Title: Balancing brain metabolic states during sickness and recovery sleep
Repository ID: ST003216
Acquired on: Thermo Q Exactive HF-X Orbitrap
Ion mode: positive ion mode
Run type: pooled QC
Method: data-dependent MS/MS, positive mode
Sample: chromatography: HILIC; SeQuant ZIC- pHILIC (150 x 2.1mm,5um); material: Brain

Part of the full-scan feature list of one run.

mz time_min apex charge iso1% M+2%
212.121 5.72 3.8e5 - - -
205.126 5.74 6.0e6 - - -
139.119 5.76 3.2e6 - - -
88.076 5.77 7.2e6 - - -
139.123 5.79 2.6e6 - - -
284.197 5.79 1.3e6 - - -
85.028 5.79 1.2e6 - - -
125.071 5.80 5.2e6 - - -
135.101 5.80 3.3e6 - - -
241.154 5.80 2.9e6 - - -
148.060 5.80 5.8e5 - - -
212.089 5.80 4.5e5 - - -
194.085 5.82 6.3e6 - - -
144.982 5.82 3.7e6 - - -
262.165 5.82 3.4e6 1 12 -
152.128 5.83 1.9e6 - - -
86.096 5.83 1.7e6 - - -
127.073 5.83 4.5e5 - - -
157.061 5.85 1.5e6 - - -
101.071 5.85 9.9e5 - - -
112.087 5.85 4.5e5 - - -
99.055 5.85 3.6e5 - - -
212.099 5.86 1.1e6 - - -
212.102 5.86 6.2e5 - - -
135.101 5.93 3.2e6 - - -
204.146 5.93 1.0e6 - - -
118.096 5.93 4.9e5 - - -
322.106 5.94 9.8e5 - - -
74.096 5.96 8.7e5 - - -
87.100 5.96 3.2e5 - - -
212.090 5.97 5.4e5 - - -
201.087 5.97 3.9e5 - - -
132.115 5.97 3.3e5 - - -
94.065 5.98 4.6e5 - - -
251.046 5.98 3.2e5 - - -
133.105 6.00 3.2e6 1 6 -
204.099 6.00 1.7e6 - - -
138.116 6.00 1.7e6 - - -
204.115 6.00 9.1e5 - - -
204.132 6.00 5.0e5 - - -
212.119 6.00 4.8e5 - - -
219.174 6.00 4.1e5 - - -
139.132 6.00 3.2e5 - - -
86.096 6.01 6.8e6 - - -
92.110 6.01 6.4e6 - - -
118.096 6.01 6.4e5 - - -
199.169 6.01 6.0e5 - - -
391.284 6.01 4.0e5 - - -
203.275 6.01 3.9e5 - - -
139.106 6.01 3.7e5 - - -
204.130 6.02 1.0e6 1 23 -
118.083 6.02 6.9e5 - - -
315.158 6.02 3.4e5 - - -
144.982 6.04 3.5e6 - - -
204.118 6.04 2.2e6 - - -
205.121 6.04 1.1e6 - - -
156.981 6.04 4.4e5 - - -
85.028 6.05 3.7e6 1 4 -
145.049 6.05 1.2e6 - - -
428.275 6.05 3.8e5 - - -
83.060 6.07 1.1e6 - - -
144.102 6.07 1.1e6 - - -
204.973 6.07 4.5e5 - - -
84.044 6.08 8.9e5 - - -
116.070 6.08 8.3e5 - - -
242.158 6.08 3.6e5 - - -
204.106 6.09 4.0e5 - - -
92.110 6.11 3.8e6 - - -
108.081 6.11 3.1e5 - - -
157.061 6.12 2.3e6 1 8 -
269.088 6.14 5.0e6 - - -
125.071 6.14 4.0e6 - - -
201.052 6.15 2.8e6 1 6 -
144.138 6.15 5.5e5 - - -
246.110 6.15 4.0e5 - - -
139.122 6.16 2.2e6 - - -
223.034 6.16 6.1e5 - - -
92.110 6.23 6.9e6 - - -
125.071 6.23 4.2e6 - - -
135.102 6.23 3.2e6 - - -
83.060 6.23 1.2e6 - - -
111.055 6.23 3.2e5 - - -
144.982 6.25 3.6e6 - - -
210.134 6.26 2.6e6 - - -
137.035 6.26 6.1e5 - - -
137.051 6.26 3.3e5 - - -
307.044 6.28 3.9e6 1 11 -
291.070 6.28 3.1e6 - - -
372.151 6.28 1.5e6 1 18 -
83.060 6.28 1.2e6 - - -
212.089 6.28 6.5e5 - - -
270.085 6.28 3.7e5 - - -
138.055 6.28 3.4e5 - - -
138.043 6.29 1.9e6 - - -
537.168 6.29 1.2e6 1 20 -
400.182 6.29 6.4e5 1 19 -
575.124 6.29 4.2e5 - - -
110.035 6.29 3.6e5 - - -
559.150 6.30 8.6e5 1 28 -
73.065 6.30 4.3e5 - - -
139.106 6.30 3.3e5 - - -
137.033 6.32 1.1e6 - - -
407.199 6.32 8.9e5 - - -
67.271 6.32 3.4e5 - - -
86.096 6.33 5.6e6 - - -
175.071 6.33 1.2e6 - - -
137.059 6.33 9.8e5 - - -
268.104 6.33 8.9e5 - - -
137.049 6.35 9.0e5 - - -
138.055 6.36 1.7e6 - - -
91.107 6.36 3.6e5 - - -
133.072 6.39 3.1e5 - - -
327.008 6.42 5.9e5 - - -
135.102 6.47 3.2e6 - - -
139.050 6.47 1.2e6 - - -
125.071 6.49 3.8e6 - - -
158.068 6.49 2.2e6 - - -
156.068 6.49 4.5e5 - - -
248.149 6.50 5.2e6 1 10 -
104.053 6.50 1.2e6 - - -
392.148 6.50 9.8e5 1 12 -
132.102 6.52 5.8e6 - - -
167.154 6.52 2.5e6 - - -
107.065 6.52 5.0e5 - - -
156.076 6.52 4.5e5 - - -
133.032 6.53 5.1e6 1 5 -
154.056 6.53 2.9e6 - - -
155.069 6.53 2.6e6 - - -
158.068 6.53 2.6e6 - - -
148.043 6.53 1.5e6 - - -
83.060 6.53 1.1e6 - - -
173.092 6.53 3.9e5 - - -
102.055 6.53 3.9e5 - - -
146.027 6.53 3.1e5 - - -
122.081 6.54 1.4e6 - - -
156.076 6.54 4.8e5 - - -
156.056 6.54 4.2e5 - - -
172.067 6.54 3.3e5 - - -
109.063 6.56 2.6e6 - - -
155.075 6.56 8.4e5 1 15 48
152.041 6.56 4.0e5 - - -
140.044 6.56 3.1e5 - - -
190.107 6.57 3.7e6 - - -
268.104 6.57 2.1e6 - - -
83.060 6.57 1.1e6 - - -
222.125 6.57 6.6e5 - - -
212.120 6.57 6.3e5 - - -
125.071 6.58 3.7e6 - - -
154.056 6.60 2.3e6 - - -
212.089 6.60 8.8e5 - - -
135.102 6.61 3.2e6 - - -
250.051 6.61 1.9e6 - - -
212.070 6.61 5.9e5 - - -
225.116 6.61 4.1e5 - - -
127.123 6.61 3.7e5 - - -
155.010 6.61 3.1e5 - - -
125.071 6.63 3.4e6 - - -
212.122 6.63 3.2e5 - - -
86.060 6.64 1.3e6 - - -
224.113 6.65 4.6e6 - - -
158.045 6.67 3.4e5 - - -
206.102 6.68 8.9e5 - - -
212.069 6.68 5.0e5 - - -
152.128 6.70 1.7e6 - - -
261.144 6.71 3.3e5 - - -
205.097 6.73 3.1e6 - - -
140.143 6.73 2.4e6 1 9 -
126.055 6.73 3.5e5 - - -
139.123 6.74 3.6e6 - - -
246.130 6.74 1.6e6 2 19 -
491.253 6.74 1.2e6 1 24 -
212.089 6.76 8.2e5 - - -
257.153 6.78 1.6e6 - - -
245.161 6.78 1.1e6 1 14 -
124.087 6.80 5.9e6 - - -
167.154 6.80 4.4e6 - - -
126.055 6.80 5.6e5 - - -
159.092 6.86 2.5e6 - - -
487.178 6.86 1.1e6 1 26 -
146.060 6.86 8.5e5 - - -
455.180 6.86 4.9e5 - - -
266.074 6.86 3.1e5 - - -
118.065 6.87 6.0e5 - - -
212.121 6.87 5.8e5 - - -
243.053 6.87 4.9e5 - - -
267.155 6.87 4.9e5 - - -
144.081 6.87 4.7e5 - - -
126.055 6.89 6.5e5 - - -
227.079 6.89 5.9e5 - - -
132.081 6.89 4.2e5 - - -
204.087 6.90 2.8e6 - - -
186.076 6.90 1.3e6 - - -
130.065 6.90 6.7e5 - - -
204.123 6.92 2.7e6 - - -
137.046 6.92 2.6e6 - - -
122.081 6.92 1.5e6 - - -
212.070 6.92 1.1e6 - - -
212.119 6.92 6.4e5 - - -
119.085 6.92 3.2e5 - - -
212.089 6.93 9.1e5 - - -
